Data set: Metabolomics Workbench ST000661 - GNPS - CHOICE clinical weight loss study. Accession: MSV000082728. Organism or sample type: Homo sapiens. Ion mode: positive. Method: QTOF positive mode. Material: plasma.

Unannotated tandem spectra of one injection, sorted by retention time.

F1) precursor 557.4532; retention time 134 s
strong (>30%): 557.455
medium (5-30%): 317.206 429.256 437.218 456.160 487.156 497.217 497.286 539.442
weak (<5%): 431.329 437.194 453.224 497.172 497.243

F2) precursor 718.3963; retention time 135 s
strong (>30%): 184.074 524.372
medium (5-30%): 658.294 718.406
weak (<5%): 524.207 617.176 622.344 658.388 659.336 660.304 677.260

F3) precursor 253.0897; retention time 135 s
strong (>30%): 59.064 116.968 195.035
medium (5-30%): 253.088
weak (<5%): 88.939 92.931 114.951 134.979 152.989

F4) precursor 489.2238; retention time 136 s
strong (>30%): 232.983 489.225
medium (5-30%): 146.873 148.892 294.998
weak (<5%): 148.938 250.995 295.208 321.032 377.092 387.118 429.133

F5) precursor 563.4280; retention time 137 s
strong (>30%): 563.427
medium (5-30%): 339.251
weak (<5%): 59.064 283.188 311.248 503.203 504.249 545.422

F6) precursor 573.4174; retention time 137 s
strong (>30%): 453.183 573.423
medium (5-30%): 195.036 513.219
weak (<5%): 128.078 261.044 462.023 471.198 471.224 513.319 555.436

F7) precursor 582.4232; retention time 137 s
strong (>30%): 524.371
medium (5-30%): 184.075 506.369 524.401 564.404 582.419
weak (<5%): 524.343 565.446

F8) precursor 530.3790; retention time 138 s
strong (>30%): 489.224
medium (5-30%): 232.982 471.310 489.323 530.378
weak (<5%): 148.888 250.992 295.194 471.285 487.804 489.271 507.233

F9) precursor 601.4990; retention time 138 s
strong (>30%): 601.499
medium (5-30%): 583.367
weak (<5%): 104.107 217.024

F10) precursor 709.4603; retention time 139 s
strong (>30%): 649.401
medium (5-30%): 511.765 547.351 649.355 650.352 650.436 651.441
weak (<5%): 184.080 185.077 281.099 453.198 515.365 589.180 589.201

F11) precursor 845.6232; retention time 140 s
strong (>30%): 650.438 651.444 845.619
medium (5-30%): 184.073 546.344 651.316 651.405 785.412 785.435 827.523
weak (<5%): 185.082 371.170 649.363 742.392

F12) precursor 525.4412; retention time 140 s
strong (>30%): 184.073 507.366
medium (5-30%): 104.108 105.111 125.000 185.076 342.309 523.719
weak (<5%): 86.098 166.063 258.110 341.305 448.293

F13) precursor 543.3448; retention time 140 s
strong (>30%): 543.348
medium (5-30%): 104.108 184.073 341.311 506.301 506.361 513.815
weak (<5%): 125.001 162.946 286.941 373.199 447.236 459.225 506.390

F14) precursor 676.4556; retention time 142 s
strong (>30%): 616.175 676.451
medium (5-30%): 184.073 557.152
weak (<5%): 124.999

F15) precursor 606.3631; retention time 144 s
strong (>30%): 606.358
medium (5-30%): 104.106 217.015 218.019 412.056 490.313
weak (<5%): 164.980 184.073 221.005 337.219 411.059 487.292 546.350 554.337

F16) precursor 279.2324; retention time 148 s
strong (>30%): 149.024
medium (5-30%): 67.058 81.071 98.978 121.029 201.046 205.083 279.235
weak (<5%): 93.034 95.084 107.090 121.100 158.995 159.034

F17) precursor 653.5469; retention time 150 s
strong (>30%): 371.226 653.548
medium (5-30%): 59.065 184.073 459.342
weak (<5%): 104.108 185.075 217.019 337.212 487.277 529.391 533.351 593.526 635.406

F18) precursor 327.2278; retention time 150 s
strong (>30%): 327.227
weak (<5%): 77.041 98.985 152.058 224.982 229.097

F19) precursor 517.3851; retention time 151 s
strong (>30%): 517.388
medium (5-30%): 195.035 232.981 235.077 321.240 459.287
weak (<5%): 218.063 233.986 234.986 237.150 239.161 301.214 321.212 459.198

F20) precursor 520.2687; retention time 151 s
strong (>30%): 321.027 377.090 433.156 479.202 503.234 520.266
medium (5-30%): 147.027 321.215 377.112 447.178 459.214 459.237 497.212 504.119

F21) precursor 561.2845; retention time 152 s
strong (>30%): 561.287
medium (5-30%): 59.065 459.222 479.201 520.268
weak (<5%): 479.231 501.162

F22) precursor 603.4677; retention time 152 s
strong (>30%): 321.212 603.466
medium (5-30%): 219.175 323.276 339.221 543.228
weak (<5%): 195.038 203.141 321.249 542.213 542.229 585.420 585.512 601.590

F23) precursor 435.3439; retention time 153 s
strong (>30%): 435.344
medium (5-30%): 67.063 165.036 183.044 195.036 229.004 279.228 379.112
weak (<5%): 116.966 399.323

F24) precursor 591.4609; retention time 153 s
strong (>30%): 591.460
medium (5-30%): 321.209 339.253 573.457
weak (<5%): 309.206 311.216 315.301 337.232 415.318 555.440 556.446 574.453 574.469

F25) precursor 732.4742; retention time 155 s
strong (>30%): 732.481
medium (5-30%): 184.072 489.353 549.414 549.434 661.298 673.401
weak (<5%): 448.990 613.356 672.399

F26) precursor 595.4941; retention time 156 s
strong (>30%): 401.191 559.469 577.481 595.488
medium (5-30%): 279.230 375.368 391.342 391.361 405.379 435.341 541.456 559.488 560.474 578.486

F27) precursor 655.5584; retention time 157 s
strong (>30%): 582.246 638.309
medium (5-30%): 525.181 526.183 581.242
weak (<5%): 337.023 338.028 393.085 394.089 469.117 470.120 636.294 637.305 639.315

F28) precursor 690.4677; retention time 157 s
strong (>30%): 690.462
medium (5-30%): 184.071 337.039 496.354
weak (<5%): 581.243 632.157 637.300

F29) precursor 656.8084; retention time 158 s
strong (>30%): 583.248 637.305 639.312
medium (5-30%): 525.176 527.192 581.245 582.245 656.809
weak (<5%): 337.023 393.090 526.181 638.316 640.308 654.331

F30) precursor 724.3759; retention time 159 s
strong (>30%): 724.377
medium (5-30%): 88.079 527.181
weak (<5%): 527.167 583.240

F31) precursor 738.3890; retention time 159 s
strong (>30%): 637.303 738.392
medium (5-30%): 102.093 525.186 581.243 736.276
weak (<5%): 59.065 60.049 100.115 101.069 102.129 393.095 659.276

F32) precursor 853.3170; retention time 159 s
strong (>30%): 217.017 659.285 853.313
weak (<5%): 793.247

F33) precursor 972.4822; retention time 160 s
strong (>30%): 637.307
medium (5-30%): 581.243 654.333 972.482
weak (<5%): 525.181

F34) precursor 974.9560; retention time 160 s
strong (>30%): 637.306 659.288 974.958
medium (5-30%): 581.240 638.313 654.332
weak (<5%): 525.177 525.191 639.307 640.329 655.338 656.334 657.187 966.452

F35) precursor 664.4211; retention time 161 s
strong (>30%): 184.074 664.422
weak (<5%): 86.100 125.003 184.094 185.082 185.105 414.057 470.061 526.205 554.257 604.271

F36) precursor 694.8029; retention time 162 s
strong (>30%): 579.533
medium (5-30%): 581.230 634.467 637.307
weak (<5%): 59.076 155.006 184.074 253.251 407.263 633.453 634.442 677.493 686.292

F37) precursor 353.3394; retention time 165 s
strong (>30%): 148.889 232.982 293.005
medium (5-30%): 116.967 135.116 146.871 146.881 195.033
weak (<5%): 59.066 123.119 127.084 250.993 294.005 311.018

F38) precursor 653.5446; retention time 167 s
strong (>30%): 219.173 653.545
medium (5-30%): 59.064 163.111 184.072 524.286 580.330
weak (<5%): 59.076 373.187 459.341 524.260 549.280 572.474 636.404

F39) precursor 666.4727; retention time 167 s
strong (>30%): 666.470
medium (5-30%): 184.072

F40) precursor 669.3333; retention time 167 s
strong (>30%): 636.020 669.334
medium (5-30%): 440.975 441.992 474.972 515.900 618.018 635.007 635.045
weak (<5%): 369.187 440.988 613.314

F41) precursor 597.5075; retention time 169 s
strong (>30%): 404.359 544.374 579.501
medium (5-30%): 137.060 138.062 281.248 281.259 403.353 428.363 455.137 469.368 537.344 561.490 597.507

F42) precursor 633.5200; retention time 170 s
strong (>30%): 59.064 353.197 355.216 633.515
medium (5-30%): 195.035 299.147 335.179 351.181 433.157 498.150 571.176 573.343 616.182 631.464

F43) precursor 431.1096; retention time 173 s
strong (>30%): 116.968 195.035 237.086
medium (5-30%): 134.980 152.990
weak (<5%): 159.011

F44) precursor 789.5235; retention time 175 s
strong (>30%): 195.036
medium (5-30%): 116.967 401.195 595.223 595.424 729.333

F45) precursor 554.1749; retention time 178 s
strong (>30%): 266.996 281.053 355.073 371.101
medium (5-30%): 207.034 223.063 297.082 369.931 537.148
weak (<5%): 207.045

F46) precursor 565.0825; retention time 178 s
strong (>30%): 371.054
medium (5-30%): 116.969 195.036 310.996 329.009 565.078
weak (<5%): 159.015 161.032 268.949 295.006 353.052 369.889

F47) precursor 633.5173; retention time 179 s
strong (>30%): 59.063 335.189 353.198 571.172 616.182 633.515
medium (5-30%): 195.036 241.073 250.938 337.194 355.227 498.147 615.438 631.259

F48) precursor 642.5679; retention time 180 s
strong (>30%): 281.248 642.564
medium (5-30%): 245.222 263.235 299.257 317.270 361.240 362.230
weak (<5%): 97.102 137.131 225.182 245.232 345.218 361.225

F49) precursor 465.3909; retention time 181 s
strong (>30%): 195.039 430.080
medium (5-30%): 380.247

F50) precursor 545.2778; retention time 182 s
strong (>30%): 229.002 435.168 545.276
medium (5-30%): 165.030 183.040 379.108
weak (<5%): 98.985 131.033 195.035 361.100 361.127 417.166 433.843

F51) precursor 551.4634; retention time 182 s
strong (>30%): 431.247 533.456
medium (5-30%): 533.477
weak (<5%): 119.084

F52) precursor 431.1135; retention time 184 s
strong (>30%): 195.035 237.083
medium (5-30%): 116.968 431.114
weak (<5%): 114.956 134.979 410.934

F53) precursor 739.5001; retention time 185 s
strong (>30%): 739.501
medium (5-30%): 545.413 679.411
weak (<5%): 195.035 195.054 219.173 355.217 435.168 619.484 657.429 678.214 679.429 695.469 721.340

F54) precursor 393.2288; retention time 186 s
strong (>30%): 149.023
medium (5-30%): 71.089 116.968 195.035 217.017 232.980 253.092 293.011
weak (<5%): 121.030 332.979

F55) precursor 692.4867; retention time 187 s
strong (>30%): 184.072 692.477
medium (5-30%): 632.173 632.199
weak (<5%): 217.018

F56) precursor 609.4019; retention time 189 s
strong (>30%): 415.210
medium (5-30%): 167.069 303.080 415.257 433.368 549.258 609.395
weak (<5%): 301.138 549.298

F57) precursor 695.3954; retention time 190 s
strong (>30%): 351.310 411.034 635.456
medium (5-30%): 59.062 184.072 185.072 308.927 355.209 429.043 501.388 580.539 695.393
weak (<5%): 635.341 657.429

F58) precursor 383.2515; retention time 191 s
strong (>30%): 323.226 383.251
medium (5-30%): 341.238

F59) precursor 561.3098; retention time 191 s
strong (>30%): 217.018
medium (5-30%): 367.282 501.275 561.306
weak (<5%): 216.986 519.276 519.286

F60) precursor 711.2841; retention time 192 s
strong (>30%): 427.011 711.284
medium (5-30%): 232.984 324.907 445.022
weak (<5%): 146.873 309.211 366.954 367.280 425.675 709.046
